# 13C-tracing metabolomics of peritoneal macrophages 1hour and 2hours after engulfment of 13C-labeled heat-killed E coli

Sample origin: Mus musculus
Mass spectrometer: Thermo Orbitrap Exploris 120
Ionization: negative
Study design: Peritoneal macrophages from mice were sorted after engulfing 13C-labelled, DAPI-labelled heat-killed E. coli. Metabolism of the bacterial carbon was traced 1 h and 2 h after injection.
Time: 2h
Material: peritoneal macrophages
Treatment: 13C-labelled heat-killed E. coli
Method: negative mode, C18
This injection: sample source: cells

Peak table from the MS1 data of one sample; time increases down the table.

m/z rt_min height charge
723.477 3.69 1.3e5 -
929.606 3.69 1.2e5 -
728.560 3.69 1.1e5 -
551.363 3.69 9.9e4 -
288.073 3.69 9.7e4 -
329.288 3.69 4.7e5 -
742.539 3.69 4.7e5 1
365.164 3.69 4.1e5 -
361.278 3.69 2.5e5 -
671.949 3.69 1.7e5 -
585.529 3.69 1.1e5 -
293.176 3.69 9.4e4 -
754.551 3.69 9.4e4 -
389.283 3.69 8.2e4 -
768.532 3.70 3.9e5 -
594.376 3.70 3.4e5 -
777.564 3.70 2.9e5 1
780.568 3.70 2.4e5 -
534.354 3.70 2.0e5 -
699.981 3.70 1.9e5 -
770.529 3.70 1.9e5 -
727.548 3.70 1.5e5 -
392.317 3.70 1.4e5 -
758.577 3.70 1.3e5 -
159.066 3.70 1.2e5 -
768.553 3.70 1.2e5 -
469.283 3.70 1.2e5 -
714.508 3.70 1.0e5 -
597.368 3.70 9.7e4 -
505.375 3.70 9.4e4 -
701.594 3.70 6.7e5 1
99.926 3.70 4.1e5 -
375.070 3.70 2.3e5 -
240.077 3.70 2.3e5 -
389.324 3.70 2.3e5 -
611.384 3.70 2.2e5 -
712.486 3.70 2.1e5 2
685.463 3.70 1.7e5 2
160.938 3.70 1.6e5 -
722.471 3.70 1.6e5 2
821.630 3.70 1.5e5 -
709.463 3.70 1.4e5 2
698.471 3.70 1.4e5 2
725.494 3.70 1.1e5 -
618.485 3.70 1.0e5 -
826.560 3.70 8.8e4 -
772.529 3.71 6.2e5 -
88.004 3.71 5.7e5 -
795.574 3.71 4.9e5 1
425.186 3.71 4.1e5 -
128.010 3.71 3.5e5 -
101.024 3.71 3.4e5 -
366.222 3.71 3.0e5 -
687.478 3.71 1.9e5 2
299.045 3.71 1.7e5 -
467.232 3.71 1.6e5 -
465.308 3.71 1.3e5 -
671.448 3.71 1.3e5 -
178.039 3.71 1.2e5 -
215.092 3.71 1.1e5 -
330.292 3.71 9.8e4 -
464.315 3.71 8.6e4 -
847.647 3.71 6.8e5 1
760.513 3.71 6.8e5 1
766.539 3.71 6.0e5 1
130.957 3.71 5.8e5 -
836.545 3.71 5.7e5 1
834.530 3.71 4.9e5 1
232.925 3.71 4.8e5 -
822.579 3.71 4.5e5 -
716.524 3.71 4.0e5 -
287.994 3.71 3.8e5 -
128.035 3.71 3.7e5 -
75.009 3.71 3.6e5 -
94.981 3.71 3.1e5 -
726.545 3.71 3.0e5 -
818.592 3.71 2.9e5 1
132.954 3.71 2.5e5 -
868.608 3.71 2.5e5 1
816.576 3.71 2.4e5 1
389.296 3.71 2.4e5 -
782.497 3.71 2.4e5 -
699.478 3.71 2.3e5 -
680.472 3.71 2.1e5 -
673.464 3.71 2.1e5 2
459.045 3.71 2.0e5 -
72.993 3.71 2.0e5 -
161.046 3.71 1.9e5 -
140.986 3.71 1.7e5 -
702.508 3.71 1.7e5 -
509.342 3.71 1.6e5 -
200.986 3.71 1.6e5 -
353.032 3.71 1.6e5 -
845.675 3.71 1.5e5 -
215.033 3.71 1.5e5 -
819.496 3.71 1.4e5 -
758.498 3.71 1.3e5 -
371.138 3.71 1.2e5 -
237.098 3.71 1.2e5 -
516.323 3.71 8.5e4 -
110.899 3.71 8.4e4 -
673.481 3.71 7.9e4 -
761.581 3.72 6.6e5 1
103.040 3.72 6.5e5 -
871.691 3.72 4.7e5 1
241.073 3.72 4.6e5 -
187.098 3.72 4.0e5 -
172.958 3.72 3.9e5 -
389.293 3.72 3.7e5 -
852.613 3.72 3.3e5 1
401.130 3.72 2.9e5 -
792.576 3.72 2.8e5 1
174.887 3.72 2.7e5 -
331.284 3.72 2.7e5 -
846.622 3.72 2.7e5 -
826.597 3.72 2.6e5 1
341.109 3.72 2.6e5 -
263.950 3.72 2.6e5 -
734.498 3.72 2.5e5 1
118.970 3.72 2.4e5 -
795.551 3.72 2.2e5 -
617.483 3.72 2.2e5 -
547.422 3.72 2.1e5 -
470.152 3.72 1.8e5 -
240.081 3.72 1.8e5 -
830.959 3.72 1.8e5 2
885.550 3.72 1.8e5 1
808.509 3.72 1.8e5 -
121.030 3.72 1.7e5 -
187.061 3.72 1.6e5 -
102.957 3.72 1.6e5 -
838.956 3.72 1.5e5 1
845.632 3.72 1.5e5 -
403.325 3.72 1.5e5 -
804.612 3.72 1.5e5 -
866.591 3.72 1.5e5 -
97.328 3.72 1.4e5 -
207.106 3.72 1.4e5 -
268.059 3.72 1.4e5 -
844.607 3.72 1.4e5 -
306.197 3.72 1.3e5 -
542.338 3.72 1.2e5 -
259.119 3.72 1.2e5 -
775.904 3.72 1.2e5 -
387.115 3.72 1.1e5 -
313.114 3.72 1.1e5 -
854.591 3.72 9.6e4 -
403.289 3.72 9.5e4 -
832.607 3.72 8.6e4 -
821.566 3.72 8.1e4 -
131.035 3.72 7.5e4 -
347.262 3.72 7.3e4 -
558.333 3.72 4.0e5 1
160.936 3.72 3.5e5 -
687.579 3.72 3.5e5 1
389.326 3.72 3.2e5 -
285.083 3.72 3.0e5 -
747.566 3.72 2.0e5 1
208.935 3.72 1.9e5 -
959.524 3.72 1.8e5 2
857.675 3.72 1.6e5 1
958.517 3.72 1.6e5 -
150.887 3.72 1.5e5 -
152.884 3.72 1.5e5 -
145.051 3.72 1.5e5 -
169.016 3.72 1.1e5 -
201.077 3.72 1.0e5 -
173.045 3.72 9.1e4 -
804.575 3.72 8.9e4 -
281.129 3.72 8.6e4 -
449.294 3.73 3.6e5 -
579.358 3.73 3.3e5 1
96.922 3.73 2.0e5 -
173.082 3.73 1.9e5 -
411.170 3.73 1.9e5 -
239.094 3.73 1.6e5 -
281.249 3.73 1.4e5 -
843.987 3.73 1.3e5 2
566.383 3.73 1.2e5 -
842.590 3.73 1.2e5 -
389.331 3.73 1.1e5 -
100.934 3.73 2.3e5 -
166.994 3.73 1.8e5 -
582.378 3.73 6.2e5 1
161.914 3.73 1.4e5 -
144.923 3.73 1.4e5 -
959.020 3.73 1.3e5 -
210.842 3.73 1.0e5 -
765.913 3.73 9.0e4 2
268.801 3.74 3.5e5 -
270.798 3.74 2.7e5 -
266.804 3.74 2.1e5 -
568.362 3.74 2.1e5 1
326.760 3.74 1.2e5 -
520.950 3.74 1.1e5 -
514.962 3.74 1.1e5 -
119.947 3.74 1.0e5 -
208.845 3.74 8.3e4 -
138.971 3.74 7.3e4 -
444.674 3.74 6.8e4 -
122.072 3.74 3.3e5 -
156.991 3.74 2.5e5 -
223.020 3.74 1.7e5 -
255.822 3.74 1.4e5 -
115.921 3.74 1.3e5 -
162.931 3.74 1.3e5 -
257.819 3.74 1.2e5 -
195.811 3.74 1.1e5 -
328.757 3.74 9.1e4 -
330.754 3.74 6.7e4 -
502.633 3.74 6.7e4 -
238.912 3.75 4.3e5 -
290.903 3.75 2.6e5 -
292.900 3.75 1.7e5 -
228.125 3.75 1.1e5 -
157.087 3.75 1.0e5 -
343.995 3.75 9.5e4 -
197.902 3.75 8.7e4 -
199.805 3.75 7.3e4 -
215.129 3.75 7.0e4 -
132.953 3.75 2.5e5 -
274.880 3.75 2.0e5 -
214.922 3.75 1.9e5 -
171.103 3.75 1.6e5 -
216.919 3.75 1.1e5 -
119.924 3.76 4.5e5 -
134.949 3.76 2.0e5 -
482.756 3.76 1.6e5 -
202.890 3.76 1.2e5 -
242.176 3.76 1.2e5 -
120.923 3.76 1.2e5 -
404.208 3.76 1.1e5 -
272.794 3.76 9.1e4 -
238.892 3.76 5.1e5 -
280.866 3.76 3.4e5 -
243.069 3.76 1.2e5 -
125.900 3.76 1.1e5 -
504.771 3.76 1.1e5 -
294.815 3.76 9.4e4 -
236.856 3.76 9.2e4 -
404.845 3.76 8.3e4 -
292.818 3.76 7.9e4 -
511.182 3.76 7.4e4 -
100.968 3.77 4.1e5 -
538.751 3.77 3.6e5 1
65.015 3.77 3.6e5 -
123.902 3.77 3.4e5 -
558.758 3.77 3.2e5 1
382.843 3.77 2.5e5 1
103.004 3.77 1.7e5 -
522.782 3.77 1.5e5 1
234.859 3.77 1.5e5 -
154.919 3.77 1.2e5 -
260.874 3.77 1.1e5 -
174.954 3.77 1.0e5 -
322.876 3.77 9.2e4 -
123.969 3.77 8.9e4 -
125.899 3.77 8.2e4 -
454.787 3.77 3.1e5 1
236.817 3.77 2.7e5 -
500.779 3.77 2.5e5 1
440.813 3.77 1.7e5 -
478.786 3.77 1.7e5 1
235.820 3.77 1.7e5 -
420.972 3.77 1.6e5 1
616.729 3.77 1.1e5 -
378.796 3.77 1.1e5 -
442.809 3.77 1.1e5 -
232.825 3.77 9.6e4 -
158.925 3.77 9.4e4 -
262.909 3.77 9.0e4 -
614.733 3.77 8.7e4 -
596.723 3.77 8.7e4 -
618.726 3.77 8.2e4 -
422.802 3.77 8.1e4 -
216.909 3.77 7.7e4 -
237.817 3.77 7.4e4 -
318.832 3.77 7.0e4 -
208.984 3.77 6.8e4 -
418.810 3.77 4.2e5 1
114.936 3.77 3.9e5 -
96.976 3.77 3.1e5 -
358.844 3.77 2.9e5 1
482.255 3.77 2.8e5 1
279.870 3.77 2.5e5 -
158.993 3.77 2.0e5 -
156.997 3.77 1.5e5 -
196.885 3.77 1.2e5 -
460.820 3.77 8.4e4 -
520.786 3.77 8.1e4 -
213.150 3.77 8.0e4 -
143.108 3.77 7.7e4 -
578.756 3.77 7.0e4 -
343.886 3.77 6.9e4 -
300.874 3.77 6.9e4 -
436.821 3.78 3.1e5 1
116.934 3.78 1.8e5 -
380.847 3.78 1.6e5 -
532.764 3.78 1.4e5 1
573.103 3.78 1.4e5 -
199.897 3.78 1.3e5 -
550.775 3.78 1.3e5 1
181.940 3.78 1.1e5 -
99.971 3.78 9.9e4 -
164.889 3.78 7.6e4 -
179.860 3.78 6.9e4 -
392.824 3.78 4.3e5 1
157.123 3.78 3.5e5 -
318.885 3.78 3.5e5 1
356.848 3.78 2.6e5 1
416.814 3.78 2.2e5 1
390.829 3.78 2.0e5 1
378.852 3.78 2.0e5 -
179.944 3.78 1.8e5 -
180.860 3.78 1.7e5 -
552.771 3.78 1.6e5 -
280.785 3.78 1.5e5 -
376.856 3.78 1.4e5 -
174.861 3.78 1.1e5 -
260.914 3.78 1.1e5 -
554.767 3.78 9.8e4 -
472.798 3.78 9.6e4 -
277.785 3.78 9.0e4 -
274.786 3.78 8.5e4 -
355.852 3.78 8.2e4 -
516.794 3.78 6.7e4 -
238.912 3.79 5.7e5 -
336.796 3.79 4.3e5 -
315.254 3.79 3.3e5 1
290.903 3.79 3.2e5 -
258.918 3.79 2.7e5 -
292.900 3.79 2.2e5 -
575.104 3.79 1.8e5 1
341.796 3.79 1.6e5 -
256.922 3.79 1.5e5 -
572.104 3.79 1.3e5 -
569.105 3.79 1.1e5 1
574.104 3.79 9.7e4 -
294.896 3.79 9.0e4 -
298.879 3.79 8.6e4 -
237.916 3.79 8.6e4 -
239.911 3.79 8.4e4 -
171.139 3.79 2.3e5 -
88.988 3.79 2.0e5 -
316.890 3.79 1.7e5 1
177.860 3.79 1.2e5 -
282.787 3.79 7.0e4 -
197.808 3.80 6.0e5 -
236.916 3.80 5.7e5 -
334.798 3.80 5.6e5 -
176.949 3.80 4.3e5 -
156.895 3.80 3.1e5 -
240.908 3.80 2.0e5 -
309.856 3.80 9.6e4 -
254.927 3.80 7.5e4 -
337.797 3.80 6.7e5 1
195.811 3.80 5.1e5 -
159.894 3.80 3.1e5 -
199.805 3.80 3.0e5 -
172.958 3.80 1.5e5 -
312.856 3.80 1.3e5 -
228.991 3.80 9.9e4 -
310.855 3.80 8.3e4 -
185.155 3.80 8.1e4 -
217.003 3.80 7.3e4 -
464.882 3.80 7.2e4 -
354.852 3.81 3.2e5 -
158.893 3.81 1.8e5 -
212.926 3.81 9.1e4 -
269.212 3.81 7.7e4 -
201.802 3.81 7.6e4 -
94.981 3.81 4.5e5 -
143.916 3.81 1.6e5 -
257.819 3.81 1.1e5 -
177.903 3.81 8.0e4 -
274.353 3.81 6.7e4 -
342.798 3.82 3.7e5 1
234.872 3.82 2.7e5 -
335.797 3.82 9.7e4 -
255.822 3.82 9.0e4 -
150.890 3.82 2.3e5 -
152.887 3.82 7.0e4 -
217.854 3.82 3.7e5 -
78.959 3.82 1.5e5 -
632.173 3.82 1.2e5 1
184.986 3.82 7.0e4 -
76.970 3.82 6.9e4 -
96.970 3.83 6.0e5 -
80.917 3.83 3.9e5 -
199.170 3.83 1.2e5 -
191.020 3.83 9.2e4 -
316.779 3.83 9.0e4 1
118.927 3.83 2.5e5 -
292.837 3.83 9.2e4 -
466.883 3.83 8.7e4 -
338.989 3.83 8.3e4 -
195.906 3.84 5.8e5 -
196.895 3.84 1.8e5 -
132.923 3.84 1.3e5 -
372.862 3.84 7.6e4 -
